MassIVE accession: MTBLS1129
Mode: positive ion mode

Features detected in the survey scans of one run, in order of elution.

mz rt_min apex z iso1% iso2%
469.726 2.08 6.6e3 2 49 -
154.990 2.08 6.2e3 - - -
272.933 2.08 6.0e3 - - -
390.188 2.08 4.5e3 - - -
480.713 2.09 4.4e3 - - -
177.954 2.10 7.2e3 - - -
172.309 2.10 1.1e4 - - -
221.656 2.10 4.3e3 - - -
181.072 2.11 7.9e3 - - -
220.117 2.11 3.4e4 - - -
236.073 2.11 7.0e3 - - -
138.542 2.11 4.5e3 - - -
150.050 2.11 4.5e3 - - -
376.172 2.12 5.4e3 - - -
310.177 2.13 1.2e4 1 17 -
334.114 2.13 8.6e3 1 17 -
239.966 2.13 5.0e3 - - -
252.071 2.14 1.4e4 1 9 -
385.114 2.14 1.0e4 1 20 -
252.074 2.15 1.1e4 - - -
201.123 2.15 1.9e4 1 10 -
229.118 2.15 1.2e4 - - -
450.263 2.15 5.4e3 2 52 -
132.101 2.15 4.9e3 - - -
406.200 2.15 4.6e3 - - -
212.091 2.15 4.4e3 - - -
223.109 2.16 1.3e4 - - -
203.112 2.16 1.1e4 - - -
423.226 2.16 5.9e3 - - -
202.013 2.16 4.8e3 - - -
431.534 2.17 7.0e3 3 74 -
236.070 2.17 6.7e3 - - -
635.803 2.17 4.8e3 2 64 -
330.169 2.17 4.5e3 - - -
257.979 2.17 5.9e3 - - -
243.133 2.18 5.9e3 - - -
128.019 2.18 1.4e4 - - -
218.977 2.18 4.7e3 - - -
408.885 2.19 2.8e4 3 59 -
272.936 2.19 6.0e3 - - -
302.414 2.19 5.7e3 - - -
302.665 2.19 4.3e3 - - -
312.191 2.19 6.9e3 1 22 -
612.820 2.19 5.6e3 2 70 -
421.530 2.19 4.9e3 3 60 -
207.110 2.20 1.3e4 - - -
218.151 2.20 6.5e3 1 13 -
257.975 2.20 5.8e3 - - -
389.240 2.20 4.3e3 - - -
118.122 2.20 6.2e3 - - -
218.974 2.20 4.4e3 - - -
139.018 2.21 9.2e3 - - -
361.171 2.21 8.2e3 - - -
433.565 2.21 5.0e3 - - -
334.162 2.22 2.6e4 - - -
257.979 2.22 5.7e3 - - -
593.330 2.22 5.3e3 1 42 -
233.159 2.22 1.1e4 - - -
228.100 2.22 7.7e3 - - -
446.258 2.22 7.2e3 - - -
482.760 2.22 6.0e3 2 58 -
335.160 2.22 4.5e3 - - -
403.559 2.22 4.4e3 3 74 -
256.459 2.23 9.0e3 3 35 -
630.343 2.23 8.7e3 1 35 -
517.260 2.23 2.6e4 1 21 -
384.185 2.23 1.7e4 2 38 -
729.413 2.23 1.1e4 1 33 -
472.755 2.23 7.8e3 - - -
356.205 2.23 5.9e3 2 45 -
302.195 2.24 3.0e4 1 14 -
485.359 2.24 1.1e4 1 29 -
236.999 2.24 4.5e3 - - -
255.944 2.24 1.2e4 - - -
504.277 2.24 5.6e3 - - -
185.023 2.25 8.3e3 - - -
536.807 2.26 4.4e3 - - -
586.339 2.26 1.1e4 2 60 -
403.875 2.26 5.2e3 - - -
229.155 2.27 1.4e4 - - -
270.191 2.27 6.1e3 - - -
480.265 2.27 5.9e3 2 56 -
236.073 2.27 5.9e3 - - -
318.176 2.27 7.3e3 3 34 -
523.487 2.28 1.2e4 1 20 -
476.756 2.28 6.3e3 - - -
257.975 2.28 6.0e3 - - -
218.974 2.28 4.5e3 - - -
142.976 2.28 2.4e4 - - -
523.684 2.28 1.8e4 - - -
523.880 2.28 1.4e4 - - -
654.100 2.28 6.1e3 2 111 -
340.685 2.29 1.4e4 2 33 -
524.087 2.29 8.6e3 - - -
654.355 2.29 8.4e3 - - -
500.922 2.29 6.5e3 3 74 -
435.439 2.29 5.1e3 - - -
446.260 2.29 7.9e3 1 30 -
435.637 2.29 5.6e3 - - -
239.149 2.30 8.6e3 - - -
546.503 2.30 1.8e4 - - -
136.062 2.30 1.2e4 - - -
544.055 2.30 1.1e4 2 42 -
543.808 2.30 7.6e3 - - -
588.820 2.30 7.1e3 2 37 -
561.817 2.30 6.3e3 - - -
682.370 2.30 6.0e3 2 123 -
561.565 2.30 5.5e3 2 85 -
231.907 2.30 5.3e3 - - -
320.080 2.30 5.2e3 - - -
588.566 2.30 4.8e3 2 100 -
725.064 2.30 4.3e3 - - -
546.298 2.31 2.3e4 - - -
546.097 2.31 1.6e4 - - -
571.060 2.31 1.1e4 2 40 -
571.308 2.31 9.7e3 1 28 -
682.622 2.31 9.1e3 - - -
494.258 2.31 8.5e3 - - -
494.012 2.31 8.3e3 2 65 -
375.187 2.31 8.2e3 - - -
760.743 2.31 4.7e3 3 122 -
330.202 2.31 4.4e3 - - -
453.582 2.31 5.8e3 3 83 -
569.319 2.31 5.2e3 - - -
395.410 2.31 4.8e3 - - -
393.972 2.32 1.1e4 - - -
551.559 2.32 9.9e3 - - -
524.958 2.32 8.9e3 - - -
394.224 2.32 8.8e3 - - -
551.308 2.32 7.3e3 2 79 -
734.742 2.32 5.4e3 3 110 -
569.068 2.32 5.1e3 2 58 -
520.692 2.32 4.5e3 - - -
346.219 2.32 1.4e4 1 21 -
369.213 2.32 7.0e3 - - -
571.913 2.32 5.4e3 - - -
348.176 2.33 1.6e4 1 15 -
243.682 2.33 8.3e3 - - -
560.507 2.33 6.0e3 - - -
217.080 2.33 4.5e3 - - -
243.184 2.33 3.1e4 - - -
227.078 2.33 2.4e4 1 13 -
229.155 2.33 8.6e3 - - -
373.001 2.33 7.6e3 - - -
341.011 2.33 5.1e3 - - -
132.081 2.34 3.6e4 1 10 -
115.055 2.34 3.4e4 1 12 -
227.081 2.34 2.6e4 - - -
289.049 2.34 2.6e4 1 17 -
130.064 2.34 2.2e4 - - -
142.065 2.34 2.1e4 - - -
622.328 2.34 2.0e4 2 47 -
261.143 2.34 1.6e4 - - -
622.074 2.34 1.5e4 2 88 -
243.044 2.34 1.2e4 - - -
306.039 2.34 1.1e4 - - -
160.076 2.34 9.2e3 - - -
498.262 2.34 8.6e3 - - -
389.205 2.34 8.3e3 - - -
586.549 2.34 7.0e3 - - -
91.054 2.34 5.9e3 - - -
548.936 2.34 5.0e3 3 103 -
442.989 2.34 4.9e3 2 71 -
590.657 2.34 4.7e3 - - -
302.081 2.34 4.5e3 - - -
498.066 2.34 1.2e4 - - -
497.863 2.34 8.9e3 - - -
284.071 2.34 7.8e3 - - -
586.049 2.34 5.8e3 - - -
279.096 2.35 7.1e3 - - -
416.250 2.35 1.2e4 2 48 -
414.907 2.35 9.3e3 3 80 -
376.177 2.35 7.2e3 - - -
318.168 2.35 5.1e3 - - -
366.519 2.35 4.5e3 - - -
487.780 2.35 4.4e3 2 79 -
325.518 2.36 8.5e3 3 59 -
639.834 2.37 4.7e3 2 93 -
640.081 2.37 4.3e3 - - -
531.182 2.37 9.1e3 2 47 -
405.601 2.37 8.1e3 2 35 -
378.641 2.37 7.7e3 - - -
658.835 2.38 1.4e4 2 77 -
441.332 2.38 1.3e4 1 24 -
558.034 2.38 5.2e3 - - -
475.256 2.38 3.8e4 2 53 -
633.330 2.38 2.7e4 3 106 -
484.743 2.38 1.4e4 2 46 -
484.994 2.38 1.3e4 - - -
476.006 2.38 9.6e3 - - -
221.172 2.38 9.3e3 - - -
577.269 2.38 7.2e3 1 34 -
645.981 2.38 6.0e3 3 95 -
379.635 2.38 5.6e3 - - -
557.540 2.38 5.3e3 - - -
658.841 2.39 1.5e4 2 73 -
718.040 2.39 8.5e3 3 97 -
332.181 2.39 8.1e3 - - -
682.039 2.39 7.8e3 3 110 -
557.784 2.39 7.2e3 - - -
263.101 2.39 5.7e3 - - -
401.224 2.39 5.0e3 - - -
422.979 2.39 4.6e3 - - -
434.017 2.39 4.4e3 - - -
532.779 2.39 3.5e4 - - -
532.533 2.39 3.2e4 2 67 -
709.702 2.39 1.3e4 3 117 -
533.280 2.39 1.1e4 - - -
542.017 2.39 8.2e3 2 74 -
507.520 2.39 8.0e3 - - -
534.623 2.39 7.5e3 - - -
507.268 2.39 6.4e3 2 86 -
542.268 2.40 8.0e3 - - -
590.985 2.40 6.0e3 3 72 -
422.731 2.40 4.3e3 - - -
437.261 2.40 1.3e4 2 42 -
692.044 2.40 8.1e3 3 116 -
565.044 2.40 8.1e3 - - -
443.238 2.40 8.0e3 2 51 -
507.515 2.40 7.3e3 2 31 -
443.487 2.40 7.0e3 - - -
493.266 2.40 6.4e3 2 36 -
215.093 2.40 5.5e3 - - -
594.808 2.40 5.4e3 2 56 -
564.793 2.41 9.3e3 - - -
590.805 2.41 7.7e3 - - -
500.765 2.41 7.1e3 - - -
493.011 2.41 5.9e3 - - -
480.032 2.41 5.1e3 - - -
564.548 2.41 4.7e3 - - -
599.537 2.41 4.6e3 2 75 -
590.301 2.41 2.5e4 - - -
590.053 2.41 2.0e4 2 77 -
500.513 2.41 6.8e3 2 59 -
550.286 2.41 6.4e3 2 60 -
550.539 2.41 6.4e3 - - -
565.039 2.41 6.0e3 2 38 -
599.790 2.41 5.7e3 2 38 -
786.397 2.41 5.2e3 3 129 -
218.977 2.41 4.3e3 - - -
262.146 2.42 8.6e3 - - -
132.101 2.42 8.0e3 - - -
244.117 2.42 5.7e3 - - -
368.231 2.42 4.8e3 - - -
236.999 2.42 4.3e3 - - -
390.187 2.42 1.2e4 1 20 -
362.191 2.42 8.3e3 - - -
622.317 2.42 4.9e3 2 46 -
718.303 2.43 1.1e4 1 32 -
352.149 2.43 1.0e4 - - -
378.630 2.43 9.9e3 2 34 -
547.624 2.43 9.8e3 3 78 -
558.286 2.43 5.8e3 - - -
487.261 2.43 5.6e3 2 58 -
257.975 2.43 5.3e3 - - -
283.175 2.43 1.7e4 - - -
572.291 2.43 7.5e3 3 77 -
429.468 2.43 6.3e3 2 43 -
487.511 2.43 5.3e3 - - -
608.060 2.44 5.0e3 - - -
362.636 2.44 7.0e3 2 35 -
272.933 2.44 6.9e3 - - -
118.122 2.44 5.5e3 - - -
218.974 2.44 4.4e3 - - -
155.155 2.45 1.8e4 1 12 -
686.317 2.45 9.9e3 - - -
272.936 2.45 7.3e3 - - -
239.966 2.45 6.0e3 1 23 -
316.212 2.45 1.8e4 1 19 -
301.120 2.46 5.9e3 1 16 -
434.876 2.47 8.3e3 3 73 -
273.955 2.47 6.6e3 - - -
236.070 2.47 5.2e3 - - -
651.806 2.47 5.1e3 2 64 -
506.266 2.48 6.9e3 1 28 -
506.518 2.48 6.5e3 2 38 -
470.721 2.48 5.1e3 - - -
458.557 2.48 1.4e4 - - -
687.324 2.48 6.3e3 - - -
458.886 2.49 9.3e3 3 43 -
477.560 2.49 6.4e3 3 78 -
333.879 2.49 4.6e3 3 44 -
218.974 2.49 4.3e3 - - -
424.898 2.49 4.3e3 - - -
384.772 2.49 1.3e4 2 44 -
174.021 2.50 7.0e3 - - -
520.243 2.50 1.3e4 3 81 -
268.656 2.50 1.1e4 - - -
760.877 2.50 8.7e3 2 83 -
779.855 2.50 4.5e3 2 81 -
222.150 2.51 4.5e3 - - -
465.236 2.51 4.4e3 - - -
188.071 2.51 1.6e4 - - -
247.144 2.51 1.1e4 - - -
344.179 2.51 9.5e3 - - -
210.052 2.51 5.7e3 - - -
198.939 2.52 1.8e4 - - -
188.918 2.52 1.5e4 - - -
285.102 2.52 1.4e4 - - -
88.021 2.52 1.2e4 - - -
231.908 2.52 1.0e4 - - -
151.035 2.52 9.9e3 - - -
120.080 2.52 8.0e3 - - -
280.098 2.52 7.7e3 - - -
229.145 2.52 5.1e3 - - -
585.373 2.52 9.1e3 - - -
364.186 2.52 6.7e3 - - -
118.065 2.52 6.3e3 - - -
540.777 2.52 5.2e3 - - -
257.979 2.52 5.0e3 - - -
540.535 2.52 4.6e3 2 78 -
236.070 2.52 4.3e3 - - -
392.927 2.53 1.9e4 - - -
535.882 2.53 5.7e3 - - -
765.372 2.53 3.2e4 2 75 -
523.234 2.53 3.0e4 3 74 -
393.176 2.53 1.1e4 - - -
517.910 2.53 7.9e3 3 83 -
784.341 2.53 6.3e3 2 69 -
402.415 2.53 5.1e3 - - -
488.281 2.53 4.4e3 - - -
295.129 2.54 2.9e4 1 14 -
396.876 2.54 8.3e3 3 56 -
195.087 2.54 3.2e4 - - -
560.257 2.54 7.6e3 3 78 -
166.087 2.54 4.9e3 - - -
130.158 2.55 1.4e4 - - -
820.902 2.55 6.2e3 2 78 -
327.201 2.56 2.6e4 - - -
344.227 2.56 1.6e4 - - -
500.262 2.56 7.0e3 - - -
600.117 2.56 6.4e3 - - -
600.313 2.56 5.5e3 - - -
365.157 2.56 4.7e3 - - -
599.915 2.56 4.3e3 - - -
481.223 2.57 7.0e3 2 44 -
464.846 2.57 4.5e3 - - -
547.758 2.57 6.9e3 2 60 -
118.123 2.58 6.0e3 - - -
358.197 2.58 2.0e4 - - -
257.975 2.58 4.7e3 - - -
459.986 2.59 7.1e3 2 55 -
289.205 2.59 5.0e3 - - -
246.170 2.59 1.3e4 - - -
538.424 2.59 9.0e3 - - -
460.238 2.59 6.7e3 - - -
628.328 2.59 6.5e3 - - -
538.568 2.59 6.2e3 - - -
718.929 2.59 5.7e3 - - -
719.217 2.59 5.4e3 - - -
776.897 2.60 3.5e4 3 110 -
627.996 2.60 1.8e4 - - -
627.830 2.60 1.4e4 3 74 -
434.309 2.60 1.2e4 - - -
591.669 2.60 1.1e4 - - -
538.291 2.60 9.4e3 - - -
583.284 2.60 9.4e3 2 48 -
753.193 2.60 7.8e3 - - -
719.071 2.60 6.0e3 - - -
774.890 2.60 5.5e3 - - -
684.208 2.60 5.3e3 - - -
684.067 2.60 4.6e3 - - -
594.438 2.60 3.8e4 - - -
594.314 2.60 3.8e4 - - -
827.925 2.60 3.7e4 3 132 -
679.494 2.60 3.6e4 - - -
776.889 2.60 3.1e4 3 124 -
578.804 2.60 2.9e4 - - -
925.281 2.60 2.9e4 - - -
594.187 2.60 2.5e4 2 65 -
932.267 2.60 2.5e4 - - -
924.274 2.60 2.4e4 - - -
666.194 2.60 2.3e4 - - -
950.288 2.60 2.2e4 - - -
932.466 2.60 2.2e4 - - -
587.061 2.60 2.1e4 2 62 -
950.489 2.60 2.0e4 - - -
791.744 2.60 1.9e4 1 75 -
932.066 2.60 1.9e4 1 30 -
782.244 2.60 1.7e4 - - -
932.666 2.60 1.7e4 - - -
710.511 2.60 1.6e4 1 20 -
666.478 2.60 1.6e4 - - -
950.687 2.60 1.5e4 - - -
783.240 2.60 1.4e4 - - -
776.724 2.60 1.4e4 1 69 -
578.932 2.60 1.3e4 - - -
774.404 2.60 1.2e4 - - -
993.300 2.60 1.0e4 1 35 -
594.812 2.60 1.0e4 - - -
932.874 2.60 9.9e3 - - -
783.551 2.60 9.7e3 - - -
834.249 2.60 9.1e3 3 118 -
594.066 2.60 9.1e3 - - -
950.892 2.60 8.9e3 - - -
939.854 2.60 8.8e3 - - -
788.728 2.60 8.6e3 3 121 -
753.394 2.60 8.6e3 - - -
684.634 2.60 8.5e3 - - -
695.364 2.60 7.9e3 - - -
